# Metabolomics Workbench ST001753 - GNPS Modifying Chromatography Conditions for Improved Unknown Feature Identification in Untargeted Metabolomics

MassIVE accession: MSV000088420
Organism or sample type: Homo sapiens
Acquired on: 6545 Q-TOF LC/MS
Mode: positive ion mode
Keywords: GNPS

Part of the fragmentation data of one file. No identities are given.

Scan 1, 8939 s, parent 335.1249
tall (over 25%): 161.1299, 90.9769. medium (5 to 25%): 260.0392, 256.8649, 228.9109, 217.9181, 169.0006, 93.0682, 91.0050. short (up to 5%): 305.0496, 303.8300, 273.1747.

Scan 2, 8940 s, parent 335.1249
tall (over 25%): 335.1236, 248.2427, 226.8902. medium (5 to 25%): 288.1915, 287.1635, 252.8730, 248.2870, 247.1607, 191.0800, 177.1007. short (up to 5%): 196.8893.

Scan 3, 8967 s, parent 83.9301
tall (over 25%): 68.0359, 67.9339, 51.9396, 42.0348, 41.0392. medium (5 to 25%): 56.0507, 55.0553, 44.0563, 40.0258.

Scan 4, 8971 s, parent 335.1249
tall (over 25%): 335.1245, 320.0965, 235.0459, 221.1289, 91.0523, 90.9760, 64.9774, 46.0659. medium (5 to 25%): 315.1783, 277.1855, 198.9993, 110.0677.

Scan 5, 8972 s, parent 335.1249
tall (over 25%): 335.1203, 267.2637, 76.9969. medium (5 to 25%): 317.1958, 299.2601, 263.0777, 232.9847, 216.8316, 95.0859, 64.9766. short (up to 5%): 299.1925, 267.3097, 64.9997.

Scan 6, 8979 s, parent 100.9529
tall (over 25%): 72.9373, 44.0500. medium (5 to 25%): 72.0809, 55.9350, 55.0556. short (up to 5%): 58.0284, 41.0382.

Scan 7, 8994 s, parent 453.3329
tall (over 25%): 408.7860, 363.7858, 318.7903, 187.0360. medium (5 to 25%): 385.1665, 379.7798, 319.7982, 317.9155, 289.7893, 274.7943, 273.7926, 201.8058, 195.9318, 90.9757.

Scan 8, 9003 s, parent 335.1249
tall (over 25%): 335.1246, 303.2194, 302.7496, 290.0735, 232.0883, 179.0292, 141.0335, 121.0993, 121.0670, 98.9453. medium (5 to 25%): 274.1748, 255.2332, 228.7956, 90.9774.

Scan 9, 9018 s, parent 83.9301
tall (over 25%): 56.0558, 51.9384, 43.0382, 42.0355. medium (5 to 25%): 55.0541.

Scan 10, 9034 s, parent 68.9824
tall (over 25%): 42.0347, 40.0186.

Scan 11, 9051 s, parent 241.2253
tall (over 25%): 195.9970, 129.1008, 73.0379, 69.0695. medium (5 to 25%): 226.1390, 224.0854, 195.0891, 125.0069, 83.0844.

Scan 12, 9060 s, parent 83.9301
tall (over 25%): 42.0346, 41.0392. medium (5 to 25%): 57.0516, 55.0530, 51.9423. short (up to 5%): 41.0624.

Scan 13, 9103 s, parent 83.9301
tall (over 25%): 83.9312, 69.0551, 68.0376, 55.0555, 54.0355, 51.9400, 41.0380, 40.9705. medium (5 to 25%): 56.9395. short (up to 5%): 68.0673.

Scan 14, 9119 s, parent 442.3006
tall (over 25%): 442.2993, 367.8000, 90.9764. medium (5 to 25%): 375.1034, 369.7984, 368.7953, 357.0117, 323.2163, 320.7808, 214.9030, 185.1550, 162.0485, 91.9804, 64.9789.

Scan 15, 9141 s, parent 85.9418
tall (over 25%): 69.0692, 58.0673, 57.9433, 57.9341, 44.0138. medium (5 to 25%): 55.9354, 41.0381, 40.9692. short (up to 5%): 58.0896.

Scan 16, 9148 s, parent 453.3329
tall (over 25%): 408.7864, 379.7803, 363.7884, 319.8021, 318.7927, 289.7869, 187.0354. medium (5 to 25%): 453.3359, 331.8345, 299.8107, 290.7795, 273.7928, 186.9925, 121.0528.

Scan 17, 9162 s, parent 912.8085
tall (over 25%): 912.8021. medium (5 to 25%): 226.9504. short (up to 5%): 768.4153, 758.4407, 751.0273, 708.8003, 662.7810, 607.5608, 580.9272, 430.3698, 158.9611, 100.1183, 69.0729, 57.0696.

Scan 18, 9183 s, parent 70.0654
tall (over 25%): 70.0652, 42.0342. medium (5 to 25%): 43.0420.

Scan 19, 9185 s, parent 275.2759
tall (over 25%): 275.2743, 57.0713. medium (5 to 25%): 215.9426, 169.8662, 168.8635, 162.9668, 106.0847, 89.0790, 88.0775, 43.0543. short (up to 5%): 107.0863, 90.9757.

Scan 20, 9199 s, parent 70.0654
tall (over 25%): 43.0374. medium (5 to 25%): 70.0632, 68.0486. short (up to 5%): 43.0625.

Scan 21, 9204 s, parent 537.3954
tall (over 25%): 537.3920, 281.0504. medium (5 to 25%): 505.2620, 505.0927, 416.0304, 415.0343, 398.1031, 356.0697, 343.0121, 299.3024, 283.0423, 282.2783, 282.0518, 60.0813.

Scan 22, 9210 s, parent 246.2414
tall (over 25%): 246.2417, 228.2252, 172.8628, 86.0953, 70.0638, 64.9775, 55.9353. medium (5 to 25%): 229.1173, 180.8627, 171.8633, 168.0073, 58.0731, 57.0704, 51.9380.

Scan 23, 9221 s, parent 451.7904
tall (over 25%): 406.7896, 353.2693, 316.7982, 267.8731, 157.0851, 71.0843. medium (5 to 25%): 419.0608, 369.0979, 367.7895, 361.7853, 361.7592, 288.9215, 272.8091, 149.0176.

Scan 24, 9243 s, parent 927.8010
tall (over 25%): 910.7914, 881.7379, 727.6991, 629.5050, 599.8036, 315.2703, 226.9468, 90.9764. medium (5 to 25%): 859.5280, 664.8226, 631.4749, 609.9036, 472.8970, 141.1396.

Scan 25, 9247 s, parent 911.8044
tall (over 25%): 911.7964. medium (5 to 25%): 906.8044, 707.9099, 627.5260, 301.2010. short (up to 5%): 905.3184, 876.7279, 875.7726, 839.1493, 826.7220, 816.7043, 786.8282, 605.5407, 464.8781.

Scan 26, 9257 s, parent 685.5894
tall (over 25%): 685.5868. medium (5 to 25%): 619.7504, 430.0964, 420.0889, 414.8648, 303.2314, 132.9760. short (up to 5%): 431.0841, 384.3741, 294.2109, 278.8957, 148.0683, 81.0311, 47.0681.

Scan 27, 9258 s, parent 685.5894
tall (over 25%): 685.5861. medium (5 to 25%): 621.7433, 384.3622, 305.2438, 303.2292, 278.8965, 208.0288, 147.1144, 106.0844, 73.0473. short (up to 5%): 589.9556, 429.0847, 414.8660, 162.1330.

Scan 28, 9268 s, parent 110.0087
tall (over 25%): 92.0487, 77.0367, 68.9820, 67.0415, 66.0435, 65.0395, 55.9328, 41.0386. medium (5 to 25%): 69.9348. short (up to 5%): 92.0934, 65.0643.

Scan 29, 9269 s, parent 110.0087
tall (over 25%): 68.9827. medium (5 to 25%): 68.0249, 66.0195. short (up to 5%): 96.9851.

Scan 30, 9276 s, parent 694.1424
tall (over 25%): 694.1408, 674.1032, 174.1529, 101.1148. medium (5 to 25%): 685.7979, 663.4434, 650.1110, 616.6377, 595.5941, 558.7513, 411.0077, 286.9122, 115.0708, 90.9754.

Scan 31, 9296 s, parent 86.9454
tall (over 25%): 69.9334, 45.0341, 44.0504, 42.9673, 41.0391, 40.9708. medium (5 to 25%): 70.0646, 57.0324, 56.9429, 55.0548, 43.0184, 41.0521. short (up to 5%): 42.9883.

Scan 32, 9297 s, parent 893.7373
tall (over 25%): 887.7137, 645.7832, 226.9486, 46.0658. medium (5 to 25%): 848.8431, 847.7924, 803.7262, 802.7191, 724.4160, 688.6658, 541.1642, 404.9090. short (up to 5%): 757.8036, 711.7562.

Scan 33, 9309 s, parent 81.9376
tall (over 25%): 79.0529, 67.9516, 67.0400, 54.9456, 54.0343. medium (5 to 25%): 78.0376, 67.0601, 49.9446. short (up to 5%): 67.0820.

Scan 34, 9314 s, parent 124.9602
tall (over 25%): 97.0046, 83.9372, 76.9982, 64.9779, 57.9351, 46.9875. medium (5 to 25%): 124.9572, 105.0030, 98.9617, 95.0306, 82.0039, 62.9824, 61.9984, 43.0174.

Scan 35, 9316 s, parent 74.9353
tall (over 25%): 56.9425, 46.9875, 46.0657, 45.9806. medium (5 to 25%): 72.9369, 58.0653, 55.9346, 44.9922, 44.0505, 43.9839, 43.0054, 42.0340. short (up to 5%): 60.9871, 41.9883.

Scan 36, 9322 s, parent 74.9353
tall (over 25%): 46.9878. medium (5 to 25%): 74.9355, 56.9422, 55.9349, 46.0655, 45.9799, 45.0579, 44.9924, 44.0494, 43.0059. short (up to 5%): 57.9316, 51.9398, 43.0420, 42.9585.

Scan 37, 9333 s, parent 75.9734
tall (over 25%): 62.9829, 55.9566, 54.9369, 46.9897, 46.0657, 43.9554, 43.0423. medium (5 to 25%): 58.9327.

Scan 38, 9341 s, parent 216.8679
tall (over 25%): 170.8661, 156.8656, 144.9148, 144.8661, 143.8573, 129.8787, 127.8654, 126.8757, 111.8690, 100.9265, 84.9374, 72.9374, 55.9350, 54.9377.

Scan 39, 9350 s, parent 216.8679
tall (over 25%): 170.8665, 156.8661, 144.9150, 144.8664, 129.8797, 127.8638, 126.8762, 111.8683, 84.9370, 72.9381, 55.9346, 54.9384. medium (5 to 25%): 155.0799, 100.9277.

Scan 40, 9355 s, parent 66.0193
tall (over 25%): 40.0634, 40.0018.

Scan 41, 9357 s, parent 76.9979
tall (over 25%): 62.4753, 46.9875. medium (5 to 25%): 56.9344, 55.9341. short (up to 5%): 62.4980.

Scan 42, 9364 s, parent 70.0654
tall (over 25%): 70.0665, 55.9570, 53.9396. medium (5 to 25%): 68.0480, 55.9338, 55.0406. short (up to 5%): 55.9790.

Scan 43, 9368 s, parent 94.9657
tall (over 25%): 62.9830, 55.0550, 51.0458, 46.9881. medium (5 to 25%): 78.0416, 78.0328, 76.9971, 66.9829, 60.9863, 55.0163, 54.0338, 44.9917, 43.9848, 41.0399.

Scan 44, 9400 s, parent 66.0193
tall (over 25%): 56.9666, 49.9454. medium (5 to 25%): 57.2549.

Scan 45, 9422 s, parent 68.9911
tall (over 25%): 55.9346, 41.0386. medium (5 to 25%): 42.0349.

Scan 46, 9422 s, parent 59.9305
tall (over 25%): 59.9308, 45.0578, 44.0503. medium (5 to 25%): 43.0194, 42.0350. short (up to 5%): 58.0696, 41.0393.

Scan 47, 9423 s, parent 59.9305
tall (over 25%): 59.9306, 45.0583, 44.0503. medium (5 to 25%): 58.0662, 43.0180, 42.0339.

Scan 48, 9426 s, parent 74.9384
tall (over 25%): 74.9384, 72.9373, 56.9415, 55.9346, 49.9884, 47.0096, 46.9884, 42.0334. medium (5 to 25%): 46.0645, 43.0057. short (up to 5%): 55.9624, 52.0857, 41.0379.

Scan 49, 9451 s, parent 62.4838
tall (over 25%): 46.9678, 46.0603, 45.0115. medium (5 to 25%): 46.0899. short (up to 5%): 45.0452.

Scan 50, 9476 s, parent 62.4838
tall (over 25%): 45.0175, 44.0129, 40.4945. medium (5 to 25%): 60.9321. short (up to 5%): 45.0430.

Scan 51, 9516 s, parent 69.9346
tall (over 25%): 69.9327, 55.0431, 53.9381, 53.0388, 51.9852, 44.0508, 43.0533, 43.0307, 42.0347, 41.0394. medium (5 to 25%): 68.0507, 41.2856.

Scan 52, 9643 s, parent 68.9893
tall (over 25%): 42.0348, 41.0390, 40.9877.

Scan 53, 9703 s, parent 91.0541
tall (over 25%): 65.0387, 62.9822, 49.9884. medium (5 to 25%): 81.9378, 74.9346, 72.9369, 55.9346, 45.9794. short (up to 5%): 91.0554, 82.9420, 73.9357, 50.0433, 45.0332.

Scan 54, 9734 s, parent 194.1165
tall (over 25%): 135.0448, 116.9943, 58.0660. medium (5 to 25%): 175.9185, 166.1599, 162.8952, 152.9018, 149.9056, 134.8907, 133.9114, 132.9049, 112.1066, 110.9741, 90.9035.

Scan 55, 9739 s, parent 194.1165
tall (over 25%): 135.0441, 55.9349. medium (5 to 25%): 194.1175, 175.9686, 152.9021, 152.1176, 134.8979, 133.9106, 131.8945, 130.8634, 107.0459, 95.0473, 58.0645. short (up to 5%): 162.8943.

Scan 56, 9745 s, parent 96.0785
tall (over 25%): 54.9475. medium (5 to 25%): 67.0419, 53.9393, 53.0202, 41.0393.

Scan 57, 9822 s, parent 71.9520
tall (over 25%): 71.9517, 57.0580, 56.0505, 55.9349, 55.0549, 44.0504, 42.0348. medium (5 to 25%): 53.0393. short (up to 5%): 57.2487, 56.1401.

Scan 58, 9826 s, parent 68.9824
tall (over 25%): 42.0339, 41.0393. medium (5 to 25%): 52.9423, 40.9888. short (up to 5%): 42.0553, 41.0655.

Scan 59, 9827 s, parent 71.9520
tall (over 25%): 71.9516, 57.0571, 56.0500, 55.9351, 55.0555, 44.0505, 42.0346. medium (5 to 25%): 70.0639, 44.0131, 43.9535. short (up to 5%): 56.2463, 56.0904, 44.0749.

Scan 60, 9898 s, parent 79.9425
tall (over 25%): 53.0392. medium (5 to 25%): 77.0376, 60.9736, 47.9934. short (up to 5%): 53.0662, 47.0248.

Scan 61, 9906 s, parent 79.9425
tall (over 25%): 78.0435, 77.0399, 53.0386, 52.0179, 51.9853, 51.0230. medium (5 to 25%): 53.0590.

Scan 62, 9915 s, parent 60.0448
tall (over 25%): 45.0577, 44.0504. medium (5 to 25%): 60.0440, 43.0182, 42.0342.

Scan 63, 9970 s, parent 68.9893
tall (over 25%): 42.0351, 41.0396. short (up to 5%): 41.0599.

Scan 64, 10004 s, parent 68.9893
tall (over 25%): 55.9339, 42.0326, 41.0385, 40.4947. short (up to 5%): 56.4811.

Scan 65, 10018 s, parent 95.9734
tall (over 25%): 68.0495, 55.0534, 54.9478. medium (5 to 25%): 80.0506, 78.0329.

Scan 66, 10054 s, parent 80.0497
tall (over 25%): 80.0494. medium (5 to 25%): 77.0397, 53.0398, 51.9853. short (up to 5%): 78.0346.

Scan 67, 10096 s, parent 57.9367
tall (over 25%): 57.9349, 42.0346. medium (5 to 25%): 43.0426. short (up to 5%): 56.0514, 55.9349, 42.1322.

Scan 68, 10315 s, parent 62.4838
tall (over 25%): 45.0188. medium (5 to 25%): 44.0194. short (up to 5%): 45.0447.

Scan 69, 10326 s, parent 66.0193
tall (over 25%): 57.0557, 43.9523.

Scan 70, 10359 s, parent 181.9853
tall (over 25%): 140.9593, 122.9492. medium (5 to 25%): 125.0562, 122.0561, 120.9525, 96.9350, 93.0723, 83.0852. short (up to 5%): 122.9880, 70.0255.

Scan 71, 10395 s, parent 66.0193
tall (over 25%): 57.0526, 56.9659.

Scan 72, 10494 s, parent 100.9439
tall (over 25%): 72.9374, 55.9350. medium (5 to 25%): 55.0547, 44.0501. short (up to 5%): 72.0819, 56.9425, 56.0582, 45.0537.

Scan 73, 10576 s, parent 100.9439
tall (over 25%): 72.9373, 55.9349. medium (5 to 25%): 55.0545, 44.0505. short (up to 5%): 56.9430, 44.9921.

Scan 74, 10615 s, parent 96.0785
tall (over 25%): 80.0489, 78.0351, 68.0485, 54.9480, 41.0395. medium (5 to 25%): 45.9789. short (up to 5%): 41.0626.

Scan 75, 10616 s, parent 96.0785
tall (over 25%): 78.0319, 53.9392, 44.0133, 41.0392, 40.0195. medium (5 to 25%): 54.9456, 54.0129. short (up to 5%): 40.0501.

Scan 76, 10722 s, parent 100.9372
tall (over 25%): 72.9372. medium (5 to 25%): 55.9348, 44.0505. short (up to 5%): 72.0800, 68.9431, 56.9637, 55.0547, 44.9923.

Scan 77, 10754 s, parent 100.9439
tall (over 25%): 72.9374. medium (5 to 25%): 55.9349, 55.0546, 44.0503. short (up to 5%): 72.0805, 68.9429, 56.9647, 44.9921, 41.0395.
